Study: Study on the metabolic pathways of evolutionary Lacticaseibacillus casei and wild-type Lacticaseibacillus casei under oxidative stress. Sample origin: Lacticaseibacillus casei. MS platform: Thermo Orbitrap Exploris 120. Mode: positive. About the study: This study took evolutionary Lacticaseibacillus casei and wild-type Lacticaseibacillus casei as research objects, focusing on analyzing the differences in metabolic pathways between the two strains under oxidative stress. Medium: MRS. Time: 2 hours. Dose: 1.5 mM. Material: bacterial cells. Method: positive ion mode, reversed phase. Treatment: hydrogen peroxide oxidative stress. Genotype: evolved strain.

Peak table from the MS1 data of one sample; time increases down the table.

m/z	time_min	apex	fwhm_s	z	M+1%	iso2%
195.1232	1.36	3.2e6	4	2	19	-
111.0203	1.36	4.1e6	47	-	-	-
357.2134	1.37	4.8e6	3	1	21	-
306.1661	1.37	6.0e6	3	1	13	-
173.1159	1.37	2.2e6	3	2	19	-
385.1957	1.38	1.5e7	6	2	38	-
317.2185	1.38	2.2e6	4	1	17	-
214.1187	1.38	2.1e6	3	-	-	-
320.1718	1.38	5.2e6	3	-	-	-
436.6904	1.38	2.8e6	6	2	39	-
280.1294	1.38	2.5e6	3	1	16	-
250.1656	1.38	1.9e6	4	2	33	-
530.2576	1.40	2.1e6	4	-	-	-
187.1442	1.40	2.8e6	4	2	21	-
348.1768	1.40	2.2e6	3	1	15	-
203.1391	1.41	6.7e6	3	1	8	-
99.5123	1.41	3.0e6	48	-	-	-
297.1018	1.42	1.3e7	5	1	11	4
304.1505	1.42	6.4e6	3	1	14	-
440.2256	1.42	6.1e6	6	1	20	-
144.0656	1.42	2.3e6	4	-	-	-
600.2627	1.43	2.8e6	7	1	28	-
365.1924	1.43	2.4e6	4	1	18	-
423.1976	1.44	2.5e6	4	1	19	-
269.1134	1.45	3.3e6	3	1	14	-
347.1929	1.45	2.0e6	4	1	15	-
543.2413	1.45	8.0e6	8	1	26	6
630.2734	1.45	3.0e6	8	-	-	-
110.0201	1.46	1.1e7	48	-	-	-
88.5091	1.46	2.9e6	43	-	-	-
587.2615	1.46	5.7e6	6	-	-	-
272.1242	1.47	4.3e6	7	2	24	-
213.0871	1.47	9.8e6	4	1	11	-
86.0965	1.48	1.1e7	10	-	-	-
313.6485	1.48	3.9e6	4	2	30	-
290.1349	1.48	9.6e6	3	1	14	-
473.2359	1.48	8.7e6	4	1	22	4
588.2638	1.48	4.3e6	10	1	26	-
195.0765	1.48	2.8e6	4	1	11	-
263.1735	1.48	2.7e6	14	2	28	-
233.1133	1.48	2.2e6	4	1	13	-
351.1765	1.49	2.3e6	4	1	16	-
359.1929	1.50	2.2e6	8	-	-	-
276.1556	1.50	3.3e6	4	1	13	-
335.6435	1.51	4.0e6	4	2	27	-
246.2065	1.51	3.8e6	4	1	18	-
296.1244	1.51	3.3e6	3	1	15	-
337.1609	1.51	2.4e6	3	1	11	-
98.5121	1.52	1.4e7	17	-	-	-
245.0956	1.52	4.4e6	4	1	12	-
334.1612	1.53	3.2e6	3	-	-	-
412.7170	1.53	2.3e6	10	2	41	-
214.1187	1.53	1.9e6	4	2	16	-
393.2115	1.53	2.0e6	6	2	42	-
375.1878	1.54	3.4e6	4	-	-	-
294.1814	1.55	2.4e6	4	1	17	-
219.6154	1.56	2.2e6	4	2	29	-
346.1976	1.56	4.5e6	3	1	13	-
345.2135	1.56	4.5e6	4	1	17	-
253.1185	1.57	6.2e6	3	1	14	-
256.1769	1.59	8.9e6	4	1	11	-
443.2253	1.60	3.3e6	6	1	21	-
368.1455	1.61	2.0e6	3	1	18	-
317.1823	1.61	4.8e6	4	1	16	-
400.2193	1.61	3.3e6	6	1	21	-
144.0479	1.61	2.2e6	3	-	-	-
166.1207	1.62	1.9e6	3	2	18	-
401.6885	1.62	3.8e6	5	2	31	-
334.1612	1.62	3.8e6	4	-	-	-
430.2299	1.63	2.6e6	4	1	21	-
631.2764	1.63	2.1e6	10	-	-	-
226.1187	1.64	2.2e6	4	1	12	-
304.1506	1.64	4.6e6	7	1	13	-
90.0085	1.64	2.7e6	44	-	-	-
348.1768	1.64	1.9e6	5	1	19	-
215.1391	1.66	1.5e7	29	1	11	-
531.2415	1.66	1.1e7	4	1	25	5
182.0813	1.67	1.1e7	3	1	10	-
283.1291	1.68	5.4e6	3	1	12	-
294.1452	1.69	5.1e6	3	1	17	-
260.1607	1.69	2.4e6	4	1	13	-
318.1663	1.69	2.2e6	9	1	16	-
251.1028	1.69	1.9e6	4	1	14	-
385.2200	1.70	2.1e6	4	1	18	-
254.6476	1.72	2.4e6	4	2	30	-
212.0005	1.72	2.8e6	4	-	-	-
99.0441	1.73	4.5e6	4	1	6	-
276.1556	1.73	3.8e6	4	1	12	-
216.9795	1.73	2.1e6	4	-	-	-
485.2359	1.74	4.8e6	15	-	-	-
332.1818	1.74	2.0e6	4	-	-	-
343.1978	1.75	3.7e6	4	1	18	-
297.1084	1.75	2.2e6	3	-	-	-
113.9637	1.76	3.2e6	41	-	-	-
298.1147	1.77	2.1e6	4	-	-	-
247.1289	1.78	7.4e6	4	1	13	-
480.2255	1.78	6.1e6	10	2	53	-
610.2838	1.78	2.1e6	29	1	35	8
318.2026	1.79	2.1e6	4	1	18	-
157.0973	1.79	4.8e6	4	1	8	-
267.1341	1.79	3.6e6	3	1	17	-
347.1928	1.81	8.6e6	4	1	15	-
141.9587	1.82	6.6e6	38	-	-	-
416.1961	1.82	3.2e6	8	2	38	-
199.1078	1.84	4.8e6	6	1	10	-
77.9988	1.85	2.1e6	42	-	-	-
98.5121	1.85	1.4e7	9	-	-	-
276.1556	1.85	4.7e6	3	1	12	-
329.1822	1.85	9.1e6	8	-	-	-
297.1084	1.85	2.1e6	4	-	-	-
238.1243	1.85	1.9e6	4	2	23	-
158.9614	1.86	9.3e6	98	-	-	-
345.2248	1.86	2.3e6	3	1	17	-
141.9587	1.87	6.4e6	3	-	-	-
290.1712	1.87	5.1e6	4	1	15	-
281.1133	1.87	4.9e6	3	-	-	-
118.0863	1.88	9.3e6	18	-	-	-
182.9852	1.88	8.3e6	90	-	-	-
184.1123	1.88	5.6e6	12	-	-	-
186.9563	1.88	5.3e6	48	1	5	-
209.1265	1.88	2.4e6	3	2	18	-
253.1297	1.90	5.4e6	13	-	-	-
260.1606	1.91	8.3e6	3	1	12	-
366.2138	1.91	4.5e6	12	1	18	-
499.2516	1.91	2.9e6	6	1	24	-
199.1134	1.91	2.3e6	4	2	18	-
188.1282	1.91	2.1e6	4	1	12	-
348.1768	1.92	3.4e6	3	1	12	-
282.1196	1.92	3.3e6	4	1	13	-
603.2564	1.93	2.2e6	7	1	32	10
304.1506	1.93	2.1e6	3	-	-	-
568.2730	1.94	2.1e6	12	1	33	-
359.2291	1.96	3.7e6	4	1	19	-
334.1975	1.96	1.9e6	3	1	16	-
209.0921	1.97	4.0e6	3	1	13	-
318.1662	1.97	4.0e6	5	1	15	-
98.5120	1.98	1.4e7	5	-	-	-
288.1919	1.98	8.6e6	3	1	15	-
471.2388	1.98	2.0e6	8	-	-	-
132.1020	1.98	9.3e6	22	-	-	-
113.9637	1.98	3.2e6	8	-	-	-
246.1449	1.99	6.7e6	3	1	12	-
318.2025	2.00	3.8e6	3	-	-	-
320.1817	2.00	7.4e6	3	1	15	-
332.1817	2.00	6.4e6	3	1	13	-
376.1018	2.00	3.7e6	6	1	15	-
334.1610	2.00	2.9e6	3	1	16	29
470.2360	2.00	1.3e7	8	2	51	-
362.1923	2.00	3.0e6	3	1	29	-
322.1742	2.00	2.5e6	5	2	44	-
390.1874	2.01	5.1e6	3	1	16	11
410.1745	2.02	1.1e7	4	1	23	7
310.1287	2.02	8.1e6	8	1	18	-
103.0543	2.02	7.3e6	1	-	-	-
181.0969	2.02	4.3e6	4	1	10	-
290.1709	2.02	4.0e6	3	-	-	-
556.2728	2.02	2.5e6	7	-	-	-
237.6371	2.02	2.2e6	3	-	-	-
265.1546	2.03	2.0e6	3	-	-	-
286.1761	2.04	1.5e7	3	1	12	-
103.0541	2.04	9.9e6	2	1	11	-
266.0111	2.04	3.5e6	4	-	-	-
107.0491	2.04	3.3e6	4	-	-	-
550.1628	2.04	3.2e6	3	1	25	19
714.2351	2.04	2.5e6	3	1	50	-
549.1559	2.04	2.4e6	4	-	-	-
149.0597	2.04	1.0e7	4	-	-	-
131.0491	2.04	8.6e6	4	1	10	-
167.0833	2.04	4.9e6	4	-	-	-
167.0837	2.04	4.1e6	4	-	-	-
219.1339	2.04	3.1e6	3	-	-	-
167.0858	2.04	2.4e6	3	-	-	-
473.2353	2.05	2.8e6	6	1	24	-
227.1025	2.06	2.5e6	5	-	-	-
90.0083	2.06	1.9e6	2	-	-	-
511.2512	2.07	5.9e6	8	-	-	-
276.1554	2.07	3.0e6	3	-	-	-
121.0843	2.07	1.4e7	1	-	-	-
118.0863	2.07	9.6e6	4	-	-	-
348.1766	2.08	2.9e6	4	1	22	-
166.0789	2.08	5.9e6	2	-	-	-
304.1867	2.08	3.1e6	6	-	-	-
361.1719	2.10	2.0e6	6	1	21	-
98.5120	2.10	1.3e7	3	-	-	-
318.1661	2.10	4.3e6	5	1	14	-
110.0200	2.12	8.6e6	7	-	-	-
88.5091	2.13	2.7e6	41	-	-	-
98.5120	2.13	1.5e7	3	-	-	-
237.0870	2.15	9.0e6	4	1	12	-
249.6190	2.18	2.6e6	10	2	28	-
120.0808	2.19	8.6e6	2	-	-	-
290.1712	2.19	5.4e6	5	1	13	-
260.1606	2.19	2.7e6	5	-	-	-
303.1665	2.19	2.3e6	5	-	-	-
113.9637	2.21	3.2e6	4	-	-	-
90.0085	2.21	2.7e6	42	-	-	-
77.9988	2.23	2.1e6	21	-	-	-
90.5070	2.23	3.3e6	46	-	-	-
114.0550	2.23	2.1e6	4	1	6	-
246.1449	2.24	5.7e6	5	1	12	-
132.0656	2.24	2.2e6	4	-	-	-
203.1391	2.25	2.6e6	4	1	14	-
259.1527	2.25	2.2e6	4	-	-	-
334.1611	2.26	4.6e6	4	1	15	-
286.1763	2.28	4.2e6	6	-	-	-
348.1767	2.29	5.1e6	4	1	16	-
113.9637	2.30	3.1e6	14	-	-	-
469.2408	2.30	2.1e6	8	-	-	-
390.1867	2.31	2.3e6	4	1	15	-
290.1712	2.32	2.9e6	4	1	14	-
373.2085	2.33	2.4e6	6	1	15	-
141.9587	2.36	6.0e6	2	-	-	-
224.0918	2.36	3.0e6	6	1	13	-
99.5123	2.36	2.5e6	38	-	-	-
430.2299	2.37	3.9e6	6	1	18	-
317.1822	2.38	1.5e7	4	1	13	2
288.1919	2.38	4.2e6	4	1	13	-
332.1818	2.40	4.3e6	4	1	13	-
141.9587	2.40	6.0e6	2	-	-	-
162.1489	2.40	2.3e6	4	1	11	-
219.1340	2.41	5.9e6	4	1	9	-
132.1020	2.41	6.3e6	7	-	-	-
86.0965	2.41	2.3e6	16	1	8	-
334.1975	2.42	4.0e6	4	1	15	-
233.1497	2.42	3.0e6	3	1	11	-
143.1180	2.42	5.3e6	4	1	9	-
152.0707	2.43	2.6e6	5	1	13	-
295.1291	2.44	8.9e6	4	1	17	2
445.2411	2.44	3.0e6	4	1	18	-
171.1129	2.45	2.6e6	6	-	-	-
274.1763	2.46	3.2e6	4	1	13	-
113.9637	2.47	2.7e6	2	-	-	-
320.1819	2.48	4.3e6	4	1	15	-
311.1240	2.48	3.9e6	4	1	17	-
113.9637	2.50	2.5e6	10	-	-	-
303.1666	2.50	2.2e6	4	1	14	-
246.1449	2.50	2.8e6	4	1	16	-
392.0969	2.50	2.1e6	10	1	13	-
318.1662	2.52	6.3e6	4	1	13	-
394.6987	2.53	5.0e6	11	2	41	-
209.0921	2.53	4.5e6	5	1	13	-
173.1285	2.54	2.3e6	4	-	-	-
247.1289	2.56	9.0e6	4	1	11	-
215.1027	2.56	2.1e6	5	-	-	-
261.1446	2.56	3.3e6	4	1	11	-
400.2193	2.60	7.0e6	8	1	18	-
613.2946	2.61	1.9e6	10	1	29	-
98.5121	2.62	9.9e6	14	-	-	-
162.1489	2.63	4.4e6	4	1	10	-
261.0905	2.66	3.5e6	5	-	-	-
362.1924	2.67	3.8e6	3	1	16	-
509.2336	2.67	2.6e6	5	2	47	-
346.1975	2.67	2.4e6	6	1	16	-
290.1712	2.68	7.7e6	4	1	13	-
217.1047	2.68	7.6e6	4	1	8	-
286.1763	2.68	2.0e6	4	1	16	-
220.1180	2.69	5.9e6	4	1	10	3
281.1068	2.70	2.3e6	3	1	15	-
276.1556	2.71	2.8e6	3	1	14	-
304.1505	2.72	3.3e6	3	1	17	-
293.6632	2.72	2.2e6	3	2	29	-
317.1824	2.72	2.4e6	7	1	17	-
252.6425	2.73	2.6e6	3	2	26	-
242.1864	2.74	1.3e7	3	1	14	-
272.1606	2.74	4.6e6	3	1	12	-
548.7521	2.74	2.8e6	3	2	70	-
355.1614	2.74	2.4e6	3	1	15	10
528.2782	2.75	2.1e6	4	-	-	-
338.1692	2.75	9.6e6	2	2	32	-
201.1234	2.75	6.0e6	3	1	11	-
203.1391	2.75	5.2e6	3	1	11	-
318.1662	2.75	3.4e6	3	1	20	-
549.0030	2.75	2.6e6	3	2	33	-
271.6685	2.75	2.3e6	4	-	-	-
235.1078	2.75	2.0e6	3	1	14	-
513.7281	2.76	4.5e6	5	2	48	-
445.5655	2.76	3.7e6	3	3	67	-
187.1316	2.76	7.6e6	3	2	19	-
281.1496	2.76	4.3e6	3	1	18	-
132.1020	2.77	7.7e6	26	-	-	-
880.3637	2.77	5.6e6	3	2	89	-
634.7793	2.77	4.1e6	3	2	75	-
143.1180	2.77	8.4e6	3	1	8	-
171.1129	2.77	4.4e6	3	-	-	-
394.6987	2.77	3.8e6	7	2	39	-
471.7177	2.77	2.3e6	4	2	36	-
473.2362	2.77	1.9e6	2	3	59	-
351.1827	2.78	2.0e6	6	-	-	-
310.1400	2.78	3.1e6	3	1	16	-
260.1606	2.79	7.4e6	3	1	10	-
251.1502	2.79	4.1e6	2	1	14	-
288.1920	2.79	2.9e6	3	1	15	-
236.6477	2.79	2.9e6	3	2	17	-
233.1497	2.79	7.7e6	3	1	11	-
697.3143	2.79	3.0e6	4	-	-	-
274.1763	2.79	2.6e6	3	1	15	-
480.7230	2.79	2.0e6	2	2	45	-
467.9042	2.80	2.5e6	2	3	63	-
534.2603	2.80	1.1e7	3	2	53	-
219.1290	2.80	8.5e6	3	2	21	-
751.3747	2.80	7.0e6	2	1	37	9
424.1475	2.80	7.0e6	3	2	42	-
517.7727	2.80	4.3e6	2	2	44	-
441.7253	2.80	3.8e6	2	2	52	-
304.1870	2.80	3.0e6	3	-	-	-
471.2568	2.80	2.7e6	3	1	26	-
237.1235	2.81	3.5e6	2	-	-	-
415.2118	2.81	2.8e6	3	2	47	-
399.2172	2.81	2.6e6	2	2	43	-
531.5860	2.81	2.6e6	2	3	70	-
437.2510	2.81	1.9e6	3	-	-	-
372.2064	2.81	7.9e6	2	2	36	-
416.2144	2.81	3.9e6	4	1	19	-
262.1525	2.82	1.1e7	2	3	41	-
392.7252	2.82	7.3e6	2	2	39	-
256.1489	2.82	5.3e6	2	3	40	-
505.2357	2.82	3.4e6	2	2	44	-
326.6383	2.82	3.1e6	3	2	31	-
888.3613	2.82	2.9e6	2	2	74	-
618.7839	2.82	2.1e6	2	2	78	-
440.2141	2.82	1.1e7	2	2	42	-
779.4172	2.82	3.0e6	2	1	49	-
469.2219	2.82	2.5e6	2	2	40	-
343.1851	2.82	2.0e6	3	2	36	-
223.1079	2.83	1.4e7	2	1	13	-
512.2469	2.83	1.1e7	3	2	52	-
576.7866	2.83	7.1e6	2	2	56	-
634.2874	2.83	2.3e6	3	-	-	-
574.2725	2.83	2.1e6	3	3	100	-
219.1343	2.83	2.1e6	2	-	-	-
348.6696	2.83	1.4e7	3	2	33	-
696.3324	2.83	8.5e6	3	1	28	-
347.1929	2.83	7.7e6	2	1	13	-
347.6799	2.83	3.9e6	2	2	50	-
281.1498	2.83	7.3e6	2	1	17	-
524.7630	2.83	3.4e6	2	-	-	-
400.7172	2.83	2.8e6	2	-	-	-
592.2705	2.83	2.4e6	2	2	48	-
189.0871	2.84	5.2e6	5	-	-	-
488.1771	2.84	3.8e6	2	2	43	-
437.2027	2.84	3.5e6	2	1	21	-
439.7280	2.84	3.1e6	2	2	28	-
604.2954	2.84	2.0e6	2	1	30	48
246.1450	2.84	8.6e6	2	1	13	-
620.2779	2.84	4.9e6	2	1	38	11
701.3593	2.84	4.4e6	2	1	33	-
266.1299	2.84	3.5e6	2	-	-	-
509.2332	2.85	6.0e6	4	2	51	-
490.7252	2.85	5.7e6	2	2	48	-
699.3315	2.85	2.8e6	2	1	44	-
180.1364	2.85	2.4e6	3	-	-	-
419.2142	2.85	9.0e6	2	2	39	-
669.3215	2.85	7.8e6	3	1	38	-
381.7113	2.85	5.0e6	2	2	40	-
355.1615	2.85	3.2e6	3	-	-	-
380.1933	2.85	1.9e6	2	-	-	-
526.2427	2.86	4.3e6	3	2	69	-
582.2891	2.86	3.9e6	3	-	-	-
470.2126	2.86	3.5e6	4	1	36	-
387.2244	2.86	2.9e6	2	-	-	-
552.2067	2.86	2.5e6	2	2	45	-
479.9155	2.86	2.5e6	2	3	47	-
335.1636	2.86	2.3e6	3	2	35	-
501.2674	2.86	1.4e7	2	1	21	-
470.2364	2.86	1.1e7	2	2	41	-
400.2197	2.86	8.8e6	3	1	19	-
441.7016	2.86	6.6e6	2	2	42	-
525.2542	2.86	6.0e6	2	2	51	-
399.1935	2.86	5.8e6	3	2	40	-
642.3101	2.86	5.0e6	2	1	33	-
598.2679	2.86	3.2e6	2	2	69	-
786.3642	2.86	2.5e6	2	1	39	-
79.8694	2.86	2.1e6	1	-	-	-
432.7212	2.86	2.0e6	2	2	56	-
682.8307	2.86	2.0e6	2	1	30	-
837.3650	2.86	1.9e6	2	3	151	-
541.2495	2.87	1.2e7	2	2	59	-
418.7044	2.87	7.1e6	2	-	-	-
402.1930	2.87	5.3e6	2	2	45	-
390.1937	2.87	3.3e6	2	2	36	-
836.4037	2.87	2.4e6	2	1	33	-
363.2006	2.87	2.1e6	3	2	40	-
477.2197	2.87	1.3e7	2	1	22	-
357.2136	2.87	5.5e6	2	-	-	-
797.3807	2.87	4.4e6	3	1	47	-
315.1482	2.87	3.2e6	2	2	28	-
799.8464	2.87	3.2e6	3	2	93	-
546.2830	2.87	2.8e6	5	2	48	-
399.2175	2.87	2.0e6	2	-	-	-
271.6322	2.87	2.0e6	2	-	-	-
79.8697	2.88	4.4e6	2	-	-	-
167.0998	2.88	3.8e6	2	-	-	-
597.7925	2.88	3.1e6	3	2	57	-
79.9255	2.88	3.0e6	2	-	-	-
237.6497	2.88	2.8e6	2	-	-	-
333.1929	2.88	2.3e6	1	-	-	-
497.1897	2.88	2.1e6	2	3	126	-
360.2132	2.88	1.0e7	3	1	17	-
442.2422	2.88	5.3e6	2	1	21	-
641.3279	2.88	2.1e6	2	-	-	-
